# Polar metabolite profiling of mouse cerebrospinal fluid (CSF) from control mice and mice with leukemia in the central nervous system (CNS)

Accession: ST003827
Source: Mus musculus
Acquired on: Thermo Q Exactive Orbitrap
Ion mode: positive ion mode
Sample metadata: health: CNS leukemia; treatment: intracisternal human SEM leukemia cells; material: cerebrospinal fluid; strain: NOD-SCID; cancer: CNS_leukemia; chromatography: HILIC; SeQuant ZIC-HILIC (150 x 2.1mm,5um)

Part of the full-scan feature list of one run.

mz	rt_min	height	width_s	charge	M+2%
254.124	5.03	1.3e5	11	-	-
152.107	5.05	3.5e5	24	-	-
196.108	5.05	3.5e5	17	-	-
182.190	5.05	2.1e5	24	-	-
264.133	5.05	1.7e5	32	-	-
148.087	5.05	1.3e5	13	-	-
122.081	5.08	1.9e6	8	-	-
160.060	5.08	1.2e6	30	1	-
180.065	5.08	3.1e5	33	-	-
196.079	5.08	3.1e5	25	-	-
152.082	5.08	2.4e5	17	-	-
544.032	5.11	3.8e5	44	-	-
217.090	5.11	1.4e5	17	-	-
198.080	5.13	1.4e5	17	-	-
233.065	5.16	5.0e5	22	-	-
364.123	5.16	3.8e5	33	-	-
292.102	5.16	3.5e5	54	-	-
228.097	5.16	1.5e5	21	-	-
179.062	5.16	1.3e5	21	-	-
364.989	5.16	1.3e5	40	-	-
112.050	5.19	6.1e5	21	-	-
103.039	5.19	5.3e5	29	-	-
115.039	5.19	5.0e5	16	-	-
235.092	5.19	2.2e5	35	-	-
266.113	5.19	2.0e5	40	-	-
140.082	5.19	1.4e5	35	-	-
139.119	5.21	8.4e5	6	-	-
330.081	5.21	5.6e5	32	1	-
205.070	5.21	1.7e5	56	-	-
166.159	5.21	1.4e5	13	-	-
156.085	5.24	9.9e5	44	-	-
116.034	5.24	2.9e5	16	-	-
173.154	5.24	2.1e5	21	-	-
418.007	5.24	2.0e5	38	-	-
413.960	5.24	1.3e5	30	-	-
403.004	5.24	1.2e5	35	-	-
113.071	5.27	2.1e6	17	-	-
254.093	5.27	5.5e5	8	-	-
238.092	5.27	1.6e5	13	-	-
223.106	5.27	1.6e5	14	-	-
173.107	5.27	1.6e5	14	-	-
173.079	5.27	1.4e5	17	-	-
199.180	5.29	7.0e5	21	-	-
108.068	5.29	3.1e5	22	-	-
173.082	5.32	3.4e5	22	-	-
92.110	5.35	1.0e6	6	-	-
173.084	5.35	7.6e5	21	-	-
173.098	5.35	6.8e5	16	-	-
126.066	5.35	4.3e5	22	-	-
173.031	5.35	2.4e5	21	-	-
145.069	5.35	2.2e5	17	-	-
185.165	5.37	5.7e5	21	-	-
168.011	5.37	3.1e5	79	-	-
174.089	5.40	8.7e5	21	-	-
173.085	5.40	7.2e5	14	-	-
175.071	5.40	5.5e5	22	-	-
329.114	5.40	3.9e5	13	1	-
173.102	5.40	2.8e5	21	-	-
138.074	5.40	2.3e5	22	-	-
86.060	5.42	1.6e6	17	1	-
378.968	5.42	9.6e5	70	1	-
413.982	5.42	7.6e5	48	-	-
205.090	5.42	6.9e5	25	-	-
413.976	5.42	6.5e5	86	-	-
442.036	5.42	5.1e5	81	-	-
258.108	5.42	4.6e5	25	-	-
173.152	5.42	2.5e5	21	-	-
192.075	5.42	2.3e5	32	-	-
262.164	5.42	2.3e5	33	-	-
417.996	5.42	1.8e5	56	-	-
814.973	5.42	1.8e5	79	-	-
414.234	5.42	1.6e5	27	-	-
278.113	5.42	1.5e5	25	-	-
89.997	5.45	7.0e5	68	-	-
89.995	5.45	5.4e5	71	-	-
90.108	5.45	2.0e5	81	-	-
113.023	5.45	1.8e5	40	-	-
348.108	5.45	1.7e5	14	-	-
90.107	5.45	1.7e5	79	-	-
103.500	5.45	1.3e5	67	-	-
413.777	5.45	1.2e5	35	-	-
142.159	5.48	4.9e5	17	-	-
121.072	5.48	2.3e5	11	-	-
414.028	5.50	4.6e5	68	-	-
414.042	5.50	2.0e5	25	-	-
102.128	5.53	9.4e5	16	-	-
230.113	5.53	7.8e5	33	-	-
413.783	5.53	1.5e5	38	-	-
240.078	5.56	1.3e6	6	-	-
207.057	5.56	1.0e6	6	-	-
254.093	5.56	5.5e5	6	-	-
125.015	5.56	5.3e5	11	-	-
242.075	5.56	4.1e5	8	-	-
295.120	5.56	4.0e5	11	-	-
209.054	5.56	3.1e5	8	-	-
354.987	5.61	1.6e5	35	-	-
414.034	5.64	6.3e5	70	-	-
351.009	5.64	2.5e5	38	-	-
710.996	5.64	1.8e5	16	-	-
396.979	5.64	1.6e5	29	-	-
218.083	5.64	1.3e5	10	-	-
193.083	5.66	2.4e5	32	-	-
247.092	5.72	1.6e6	13	-	-
127.050	5.72	1.1e6	11	-	-
290.086	5.72	1.0e6	13	-	-
514.036	5.72	8.3e5	11	1	-
226.131	5.72	6.9e5	10	-	-
301.102	5.72	6.6e5	27	-	-
312.070	5.72	4.9e5	19	-	-
398.976	5.72	4.7e5	10	-	-
403.005	5.72	3.6e5	13	-	-
240.050	5.72	3.2e5	10	-	-
298.103	5.72	3.2e5	22	-	-
350.107	5.72	2.8e5	17	-	-
521.042	5.72	2.5e5	11	-	-
353.116	5.72	1.5e5	8	-	-
274.091	5.74	2.2e6	11	1	-
241.081	5.74	2.1e6	10	-	-
190.071	5.74	1.9e6	13	1	25
245.076	5.74	1.5e6	11	1	-
242.065	5.74	1.3e6	16	-	-
248.076	5.74	1.3e6	17	-	-
256.092	5.74	1.2e6	11	-	-
331.113	5.74	1.1e6	35	-	-
272.076	5.74	1.0e6	24	-	-
200.092	5.74	9.6e5	17	-	-
227.066	5.74	9.4e5	10	-	-
285.071	5.74	9.2e5	10	-	-
273.060	5.74	9.0e5	21	-	-
229.081	5.74	9.0e5	41	-	-
275.076	5.74	8.4e5	10	-	-
170.045	5.74	8.2e5	14	-	-
438.059	5.74	7.9e5	13	-	-
320.097	5.74	7.6e5	11	-	-
199.071	5.74	7.1e5	30	-	-
188.055	5.74	6.6e5	21	-	-
185.056	5.74	6.3e5	17	-	-
238.092	5.74	6.1e5	11	-	-
256.081	5.74	6.0e5	19	-	-
620.062	5.74	5.5e5	13	-	-
304.066	5.74	4.5e5	13	-	-
340.113	5.74	4.5e5	16	-	-
261.060	5.74	4.1e5	11	-	-
303.070	5.74	3.9e5	11	-	-
258.060	5.74	3.7e5	17	-	-
714.991	5.74	3.5e5	13	-	-
323.087	5.74	3.5e5	57	-	-
279.089	5.74	3.3e5	16	-	-
288.071	5.74	3.3e5	36	-	-
269.076	5.74	3.3e5	14	-	-
300.071	5.74	3.0e5	10	-	-
298.091	5.74	2.8e5	32	-	-
299.087	5.74	2.7e5	13	-	-
286.103	5.74	2.6e5	65	-	-
142.069	5.74	2.6e5	14	-	-
268.081	5.74	2.5e5	36	-	-
208.081	5.74	2.4e5	35	-	-
193.060	5.74	2.4e5	35	-	-
288.082	5.74	2.3e5	13	-	-
318.081	5.74	2.3e5	11	-	-
444.031	5.74	2.3e5	29	-	-
348.092	5.74	2.1e5	13	-	-
299.075	5.74	2.1e5	27	-	-
319.113	5.74	2.0e5	21	-	-
320.133	5.74	2.0e5	11	-	-
210.087	5.74	1.8e5	14	-	-
182.045	5.74	1.8e5	27	-	-
244.100	5.74	1.4e5	11	-	-
355.065	5.77	2.1e6	11	1	-
385.087	5.77	2.0e6	21	1	-
264.107	5.77	1.6e6	21	1	-
157.061	5.77	1.5e6	41	-	-
76.076	5.77	1.4e6	14	-	-
285.107	5.77	1.3e6	25	-	-
334.112	5.77	1.2e6	46	-	-
352.123	5.77	1.2e6	27	1	-
275.087	5.77	1.1e6	16	-	-
230.065	5.77	1.1e6	16	-	-
337.030	5.77	1.0e6	68	1	-
316.102	5.77	9.1e5	25	-	-
284.076	5.77	8.5e5	41	-	-
286.055	5.77	6.7e5	14	-	-
118.122	5.77	6.1e5	16	-	-
289.066	5.77	4.5e5	8	-	-
329.097	5.77	3.9e5	11	-	-
403.097	5.77	3.8e5	16	-	-
272.039	5.77	3.7e5	8	-	-
192.094	5.77	3.6e5	27	-	-
246.060	5.77	3.3e5	19	-	-
300.107	5.77	3.2e5	27	-	-
180.076	5.77	2.9e5	16	-	-
206.066	5.77	2.4e5	27	-	-
266.086	5.77	2.2e5	16	-	-
103.955	5.77	2.2e5	14	-	-
215.074	5.77	2.2e5	32	-	-
192.098	5.77	2.1e5	22	-	-
311.087	5.77	2.0e5	29	-	-
192.015	5.77	1.9e5	21	-	-
152.070	5.77	1.7e5	13	-	-
236.076	5.77	1.6e5	17	-	-
359.107	5.80	6.7e5	25	1	-
317.097	5.80	6.3e5	14	-	-
315.081	5.80	3.4e5	16	-	-
144.076	5.80	3.3e5	21	-	-
236.055	5.80	2.7e5	13	-	-
357.092	5.80	2.6e5	29	-	-
285.060	5.80	2.4e5	13	-	-
112.050	5.80	2.4e5	13	-	-
270.060	5.80	2.0e5	33	-	-
258.097	5.82	8.5e5	24	-	-
215.055	5.82	7.6e5	29	-	-
254.065	5.82	6.8e5	16	-	-
202.118	5.82	5.3e5	17	-	-
360.092	5.82	5.0e5	19	-	-
296.076	5.82	5.0e5	16	-	-
187.079	5.82	4.6e5	19	-	-
200.055	5.82	4.5e5	27	-	-
308.097	5.82	3.2e5	14	-	-
346.112	5.82	2.5e5	49	-	-
181.061	5.82	2.4e5	33	-	-
345.081	5.82	2.2e5	8	-	-
319.020	5.82	2.1e5	14	-	-
108.044	5.82	2.1e5	25	-	-
380.118	5.82	1.8e5	14	-	-
240.086	5.82	1.7e5	27	-	-
286.091	5.85	2.0e6	30	-	-
134.081	5.85	1.1e6	22	-	-
163.071	5.85	4.6e5	30	-	-
212.103	5.85	3.3e5	30	-	-
227.139	5.85	3.0e5	21	-	-
223.071	5.85	2.2e5	32	-	-
174.057	5.85	2.0e5	8	-	-
326.086	5.85	2.0e5	22	-	-
325.102	5.85	1.8e5	14	-	-
225.039	5.85	1.7e5	14	-	-
400.243	5.85	1.6e5	16	-	-
270.096	5.87	3.0e5	44	-	-
271.139	5.87	2.7e5	13	-	-
295.034	5.87	2.2e5	25	-	-
197.044	5.87	1.9e5	29	-	-
187.071	5.90	2.2e6	19	1	-
153.066	5.90	1.9e6	27	-	-
169.061	5.90	1.2e6	19	-	-
150.076	5.90	7.1e5	29	-	-
202.090	5.90	5.3e5	35	-	-
362.080	5.90	5.3e5	54	-	-
173.055	5.90	4.4e5	32	-	-
140.034	5.90	3.7e5	17	-	-
106.086	5.90	3.7e5	17	-	-
328.102	5.90	3.2e5	55	-	-
139.113	5.90	2.9e5	13	-	-
233.914	5.90	2.5e5	16	-	-
140.126	5.90	2.3e5	36	-	-
235.913	5.90	2.2e5	14	-	-
271.038	5.90	2.2e5	13	-	-
141.123	5.90	2.1e5	14	-	-
242.158	5.90	2.0e5	22	-	-
207.076	5.90	1.8e5	22	-	-
378.102	5.90	1.7e5	16	-	-
138.116	5.93	1.4e6	22	-	-
86.096	5.93	7.9e5	19	-	-
118.082	5.93	5.4e5	11	-	-
209.092	5.93	5.1e5	44	-	-
91.107	5.93	3.2e5	14	-	-
119.083	5.93	3.1e5	17	-	-
294.118	5.93	2.5e5	21	-	-
306.081	5.93	2.3e5	35	-	-
118.091	5.95	5.6e5	16	-	-
180.145	5.95	4.0e5	17	-	-
287.095	5.95	2.9e5	25	-	-
301.048	5.95	2.5e5	43	-	-
212.118	5.95	1.7e5	22	-	-
175.071	5.98	4.5e5	21	-	-
237.086	5.98	3.8e5	44	-	-
267.133	5.98	3.0e5	41	-	-
90.091	6.01	1.8e6	13	-	-
239.138	6.01	1.1e6	87	-	-
116.070	6.01	9.0e5	27	-	-
218.085	6.01	5.9e5	19	-	-
139.114	6.01	3.3e5	16	-	-
138.122	6.01	2.7e5	13	-	-
434.934	6.01	2.6e5	43	-	-
145.061	6.01	2.4e5	27	-	-
185.165	6.01	2.0e5	6	-	-
221.085	6.01	1.4e5	11	-	-
124.063	6.03	1.6e6	59	-	-
253.081	6.03	1.5e6	22	-	-
136.097	6.03	1.5e6	22	-	-
120.060	6.03	4.1e5	29	-	-
172.097	6.03	3.0e5	55	-	-
413.140	6.03	1.9e5	32	-	-
245.065	6.06	1.4e6	49	-	-
294.053	6.06	3.7e5	83	-	-
248.149	6.09	6.4e5	24	-	-
157.049	6.09	4.2e5	54	-	-
459.974	6.09	3.5e5	32	-	-
325.119	6.09	3.4e5	21	-	-
203.091	6.09	3.2e5	33	-	-
133.072	6.09	3.1e5	13	-	-
347.096	6.09	2.8e5	36	-	-
210.087	6.09	1.5e5	13	-	-
154.073	6.11	3.4e5	33	-	-
174.123	6.11	2.7e5	16	-	-
316.121	6.11	2.4e5	55	-	-
166.097	6.14	1.1e6	41	-	-
576.003	6.14	2.2e5	16	-	-
333.081	6.14	1.9e5	22	-	-
323.108	6.14	1.9e5	11	-	-
350.107	6.14	1.8e5	6	-	-
299.123	6.16	2.3e6	25	1	-
184.108	6.16	2.2e6	43	1	-
130.159	6.16	1.1e6	60	-	-
275.069	6.16	9.1e5	19	-	-
278.104	6.16	4.0e5	25	-	-
125.107	6.16	3.6e5	86	-	-
185.100	6.16	2.8e5	29	-	-
317.133	6.19	1.5e6	25	1	-
516.037	6.19	6.4e5	24	-	-
278.113	6.19	4.6e5	30	-	-
137.045	6.19	4.1e5	36	-	-
263.102	6.19	4.0e5	25	-	-
281.113	6.19	3.3e5	25	-	-
178.107	6.19	1.9e5	10	-	-
199.107	6.22	1.8e6	19	-	-
283.139	6.22	6.7e5	46	-	-
178.071	6.22	5.8e5	14	-	-
390.119	6.22	4.0e5	35	-	-
296.123	6.22	3.2e5	33	-	-
107.065	6.22	2.7e5	13	-	-
142.074	6.22	2.4e5	44	-	-
240.078	6.22	2.3e5	35	-	-
215.130	6.22	2.1e5	13	-	-
123.040	6.22	2.1e5	35	-	-
120.044	6.22	1.6e5	19	-	-
79.029	6.22	1.4e5	6	-	-
216.134	6.24	2.0e6	17	-	-
404.118	6.24	1.4e6	35	1	-
315.118	6.24	1.4e6	54	-	-
155.069	6.24	1.1e6	24	-	-
158.068	6.24	1.1e6	24	-	-
120.061	6.24	8.7e5	19	-	-
293.134	6.24	6.3e5	76	-	-
126.074	6.24	4.4e5	41	-	-
140.044	6.24	3.9e5	24	-	-
159.157	6.24	3.9e5	24	-	-
185.083	6.24	2.9e5	13	-	-
221.092	6.24	2.0e5	11	-	-
112.063	6.24	1.7e5	36	-	-
292.113	6.24	1.7e5	14	-	-
276.126	6.27	9.5e5	30	-	-
104.053	6.27	7.5e5	22	-	-
120.071	6.27	6.4e5	29	-	-
166.107	6.27	4.5e5	24	-	-
630.048	6.27	2.7e5	49	-	-
203.025	6.27	2.5e5	27	-	-
114.111	6.27	2.2e5	13	-	-
198.043	6.27	2.0e5	21	-	-
241.099	6.27	1.9e5	14	-	-
157.133	6.27	1.6e5	6	-	-
203.095	6.30	6.8e5	24	-	-
102.058	6.30	6.7e5	16	-	-
149.023	6.30	3.6e5	89	-	-
305.097	6.30	2.0e5	71	-	-
204.100	6.32	8.8e5	25	-	-
229.098	6.32	6.9e5	21	-	-
203.115	6.32	2.9e5	19	-	-
82.052	6.32	2.8e5	81	-	-
316.222	6.32	2.3e5	16	-	-
182.092	6.32	2.1e5	24	-	-
380.118	6.32	1.9e5	32	-	-
142.097	6.35	2.2e6	27	-	-
74.060	6.35	1.5e6	35	-	-
109.063	6.35	1.2e6	21	-	-
102.051	6.35	9.1e5	29	-	-
218.175	6.35	7.4e5	24	-	-
234.077	6.35	7.4e5	48	-	-
247.109	6.35	6.5e5	27	-	-
120.069	6.35	5.3e5	24	-	-
202.095	6.35	4.1e5	33	-	-
358.196	6.35	2.8e5	36	-	-
250.051	6.35	2.1e5	16	-	-
97.076	6.35	1.7e5	22	-	-
319.130	6.35	1.6e5	14	-	-
107.060	6.38	1.0e6	52	-	-
836.913	6.38	8.8e5	38	1	-
203.112	6.38	7.4e5	27	-	-
166.122	6.38	6.4e5	17	-	-
172.071	6.38	4.3e5	16	-	-
186.089	6.38	3.7e5	52	-	-
318.099	6.38	3.3e5	17	-	-
316.113	6.38	2.7e5	30	-	-
330.146	6.38	2.6e5	11	-	-
307.076	6.38	1.9e5	17	-	-
176.164	6.38	1.9e5	16	-	-
400.243	6.38	1.7e5	11	-	-
131.081	6.40	2.0e6	49	-	-
129.066	6.40	1.5e6	19	-	-
244.129	6.40	7.8e5	60	-	-
120.070	6.40	7.7e5	36	-	-
103.052	6.40	5.4e5	29	-	-
